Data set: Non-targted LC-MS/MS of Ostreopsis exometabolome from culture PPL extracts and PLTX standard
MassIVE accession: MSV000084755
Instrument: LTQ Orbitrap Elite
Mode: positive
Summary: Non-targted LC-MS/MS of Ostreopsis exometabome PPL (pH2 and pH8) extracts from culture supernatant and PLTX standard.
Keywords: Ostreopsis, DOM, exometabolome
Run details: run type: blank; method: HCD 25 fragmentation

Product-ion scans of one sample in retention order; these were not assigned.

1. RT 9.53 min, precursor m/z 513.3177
219.1357; 5% | 283.1761; 1% | 284.1792; 1% | 317.1720; 3% | 511.2154; 9%
511.2873; 15% | 511.3454; 8% | 513.3181; 100%

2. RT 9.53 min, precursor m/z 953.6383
123.0802; 1% | 321.7504; 1% | 399.2906; 1% | 410.4174; 1% | 411.2202; 1%
428.8161; 1% | 531.3534; 1% | 679.4563; 1% | 829.3109; 1% | 847.6822; 1%
865.4958; 1% | 888.2573; 1% | 951.6451; 8% | 953.6389; 100%

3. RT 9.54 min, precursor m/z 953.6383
679.4577; 1% | 737.4642; 5% | 781.5337; 1% | 851.5770; 1% | 891.5998; 2%
892.6072; 1% | 893.6166; 12% | 894.6246; 1% | 909.6118; 4% | 910.6193; 1%
933.5442; 1% | 950.6484; 1% | 951.6440; 17% | 953.6374; 100%

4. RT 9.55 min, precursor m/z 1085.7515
1085.7518; 100%

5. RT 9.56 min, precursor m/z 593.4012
590.8828; 5% | 591.1461; 1% | 591.3741; 16% | 591.8819; 1% | 593.4017; 100%

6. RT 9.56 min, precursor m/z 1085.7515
1085.7531; 100%

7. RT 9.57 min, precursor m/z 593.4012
213.1088; 3% | 255.1564; 2% | 271.1519; 2% | 329.1918; 2% | 343.2089; 4%
359.2027; 2% | 387.2343; 1% | 481.2768; 6% | 521.3079; 4% | 533.3167; 2%
554.8708; 6% | 555.3767; 2% | 591.4421; 5% | 593.4018; 100%

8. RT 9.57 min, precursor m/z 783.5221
115.0749; 1% | 783.5217; 100%

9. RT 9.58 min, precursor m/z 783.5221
533.3294; 5% | 780.5510; 5% | 781.5325; 8% | 783.5211; 100%

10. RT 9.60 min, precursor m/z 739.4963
131.9948; 1% | 161.1334; 1% | 226.9219; 1% | 349.2133; 1% | 736.5273; 9%
737.5193; 58% | 737.9830; 3% | 739.4956; 100%

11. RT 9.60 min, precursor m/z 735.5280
85.8807; 1% | 171.0925; 2% | 207.0645; 1% | 233.2587; 1% | 303.8535; 1%
320.8622; 1% | 350.3665; 1% | 364.7777; 2% | 384.3011; 1% | 483.8444; 1%
607.2183; 1% | 733.5477; 37% | 735.5217; 100%

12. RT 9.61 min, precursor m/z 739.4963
736.5259; 42% | 737.5243; 94% | 739.4955; 100%

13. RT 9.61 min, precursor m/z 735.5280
621.4169; 2% | 733.5422; 16% | 735.5215; 100%

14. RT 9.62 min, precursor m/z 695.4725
52.9218; 1% | 77.9226; 1% | 77.9584; 1% | 127.0788; 1% | 271.9958; 1%
301.9621; 1% | 469.8828; 1% | 547.7698; 1% | 636.4040; 1% | 693.4659; 25%
693.9604; 5% | 695.4697; 100%

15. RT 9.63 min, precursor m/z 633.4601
631.4441; 40% | 633.4537; 100%

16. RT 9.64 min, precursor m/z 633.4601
405.2617; 1% | 449.2864; 1% | 631.4362; 32% | 633.4540; 100%

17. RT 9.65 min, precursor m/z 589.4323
587.4174; 42% | 589.4277; 100%

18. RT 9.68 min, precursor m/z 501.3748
501.3753; 100%

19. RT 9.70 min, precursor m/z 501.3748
305.1566; 5% | 501.3754; 100%

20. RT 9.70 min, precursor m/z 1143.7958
1143.7952; 100%

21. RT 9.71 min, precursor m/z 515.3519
317.1721; 4% | 457.2567; 4% | 513.3133; 98% | 515.3496; 100%

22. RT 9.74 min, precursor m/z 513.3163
219.1350; 3% | 315.1568; 2% | 457.2560; 3% | 511.1526; 3% | 511.3040; 83%
511.3413; 100%

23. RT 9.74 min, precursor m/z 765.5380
58.0284; 1% | 86.9721; 1% | 103.1250; 1% | 127.1206; 1% | 141.1116; 1%
145.9629; 1% | 392.8729; 1% | 413.9799; 1% | 500.9034; 1% | 581.8942; 1%
740.0222; 1% | 763.4451; 2% | 763.5178; 4% | 765.5314; 100%

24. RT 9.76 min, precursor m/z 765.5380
537.3342; 1% | 661.4452; 1% | 673.4833; 1% | 701.4559; 1% | 705.3981; 2%
705.5033; 1% | 707.3828; 2% | 719.4806; 2% | 727.4440; 1% | 745.4478; 3%
746.4604; 1% | 747.4457; 1% | 763.5429; 9% | 765.5325; 100%

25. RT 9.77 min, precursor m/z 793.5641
123.0797; 1% | 793.5643; 100%

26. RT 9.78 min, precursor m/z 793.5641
793.5637; 100%

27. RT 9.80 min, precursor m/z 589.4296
589.4282; 100%

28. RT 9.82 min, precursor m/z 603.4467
601.3635; 8% | 601.4376; 27% | 603.4439; 100%

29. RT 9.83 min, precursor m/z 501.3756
209.1533; 1% | 443.3180; 1% | 501.3764; 100%

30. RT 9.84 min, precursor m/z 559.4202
557.3334; 5% | 557.4086; 34% | 559.4178; 100%

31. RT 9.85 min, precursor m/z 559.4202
557.4012; 14% | 559.4178; 100%

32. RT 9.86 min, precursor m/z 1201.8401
1201.8368; 100%

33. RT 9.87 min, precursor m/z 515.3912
512.8345; 1% | 513.3167; 11% | 513.3771; 46% | 515.3915; 100%

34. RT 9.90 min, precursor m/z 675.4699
673.4194; 45% | 675.4648; 100%

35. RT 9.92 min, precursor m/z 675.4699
421.2696; 3% | 449.2832; 4% | 463.3029; 8% | 493.3104; 3% | 613.3702; 5%
615.3545; 8% | 616.4031; 3% | 617.3715; 3% | 629.4103; 3% | 641.3712; 5%
655.3903; 6% | 655.4799; 4% | 673.4914; 24% | 675.4748; 100%

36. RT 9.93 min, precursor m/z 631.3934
629.3757; 100%

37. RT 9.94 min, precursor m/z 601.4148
598.8979; 5% | 599.3954; 38% | 599.9026; 1% | 601.4059; 100%

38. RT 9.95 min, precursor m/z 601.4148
317.2109; 1% | 361.2365; 1% | 403.2836; 1% | 405.2611; 3% | 429.3196; 2%
489.2813; 1% | 513.3067; 1% | 541.3337; 2% | 567.3694; 1% | 571.3783; 1%
581.4056; 2% | 599.4399; 3% | 601.4067; 100%

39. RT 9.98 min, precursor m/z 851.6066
849.5970; 5% | 851.6055; 100%

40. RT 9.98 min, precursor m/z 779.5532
717.4275; 3% | 719.4183; 5% | 720.4199; 3% | 721.4274; 5% | 733.4659; 4%
734.4821; 3% | 735.4831; 3% | 741.4353; 3% | 745.4467; 4% | 759.4719; 7%
760.4683; 4% | 761.4527; 3% | 777.5371; 34% | 779.5554; 100%

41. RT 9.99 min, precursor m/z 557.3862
554.8731; 16% | 555.1800; 6% | 555.3709; 39% | 555.8742; 2% | 557.3818; 100%

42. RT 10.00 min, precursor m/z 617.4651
615.4210; 19% | 617.4599; 100%

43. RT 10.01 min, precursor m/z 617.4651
405.2606; 3% | 557.3697; 1% | 597.4112; 1% | 615.4458; 5% | 617.4595; 100%

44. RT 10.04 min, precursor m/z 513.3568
179.1042; 2% | 235.1302; 1% | 279.1556; 2% | 307.1885; 2% | 317.2079; 5%
401.2294; 54% | 402.2328; 5% | 441.2611; 2% | 513.3549; 100%

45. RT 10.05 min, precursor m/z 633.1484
67.0643; 1% | 150.0285; 1% | 182.9024; 1% | 257.2617; 1% | 311.0953; 1%
491.3138; 2% | 603.3064; 1% | 631.4025; 38% | 633.1489; 100%

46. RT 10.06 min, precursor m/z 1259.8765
1257.8649; 2% | 1259.8776; 100%

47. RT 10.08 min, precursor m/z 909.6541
85.8720; 2% | 101.8697; 2% | 129.1035; 1% | 151.9405; 2% | 314.3745; 2%
359.8104; 2% | 372.0647; 2% | 425.0621; 2% | 697.6516; 2% | 736.9093; 2%
753.5374; 2% | 907.6494; 14% | 909.6471; 100%

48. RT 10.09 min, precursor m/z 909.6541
907.6344; 1% | 909.6488; 100%

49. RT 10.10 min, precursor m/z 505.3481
241.1773; 8% | 503.3056; 38% | 503.3783; 100%

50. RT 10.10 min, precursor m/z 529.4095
527.3735; 42% | 529.4072; 100%

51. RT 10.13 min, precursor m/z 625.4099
329.2095; 1% | 623.4055; 34% | 625.4074; 100%

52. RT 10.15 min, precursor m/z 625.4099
361.2347; 28% | 623.4221; 5% | 625.4050; 100%

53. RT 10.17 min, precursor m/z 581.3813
317.2100; 1% | 579.3604; 18% | 581.3806; 100%

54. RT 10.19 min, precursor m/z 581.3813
287.1619; 3% | 317.2085; 26% | 341.2649; 2% | 355.2819; 2% | 371.2757; 1%
409.1292; 1% | 469.2557; 8% | 521.3189; 2% | 523.3510; 1% | 535.3945; 1%
547.3354; 1% | 561.3588; 2% | 579.4035; 2% | 581.3795; 100%

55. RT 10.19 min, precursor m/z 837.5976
61.0047; 1% | 69.0378; 1% | 134.8445; 1% | 219.1002; 1% | 221.1623; 1%
243.1272; 1% | 414.1902; 1% | 418.0378; 1% | 521.6571; 1% | 651.6526; 1%
722.9430; 1% | 835.4678; 3% | 835.5535; 5% | 837.5903; 100%

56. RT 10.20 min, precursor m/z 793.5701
73.0433; 1% | 84.9105; 1% | 105.0769; 1% | 112.9605; 1% | 113.8384; 1%
134.9602; 1% | 183.9555; 1% | 212.1550; 1% | 314.0986; 1% | 474.8010; 1%
494.4453; 1% | 642.4547; 1% | 791.5223; 5% | 793.5639; 100%

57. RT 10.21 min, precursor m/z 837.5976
835.5757; 13% | 837.5894; 100%

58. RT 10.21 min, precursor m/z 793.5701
507.2767; 1% | 791.5493; 5% | 793.5634; 100%

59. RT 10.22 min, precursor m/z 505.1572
503.3304; 10% | 503.3819; 13% | 505.1575; 100%

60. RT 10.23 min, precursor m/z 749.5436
83.0303; 1% | 104.9380; 1% | 123.0439; 1% | 126.9821; 1% | 202.7977; 1%
221.1916; 1% | 267.0602; 1% | 272.3110; 1% | 287.1508; 1% | 385.3541; 1%
454.1812; 1% | 516.7746; 1% | 747.5019; 9% | 749.5380; 100%
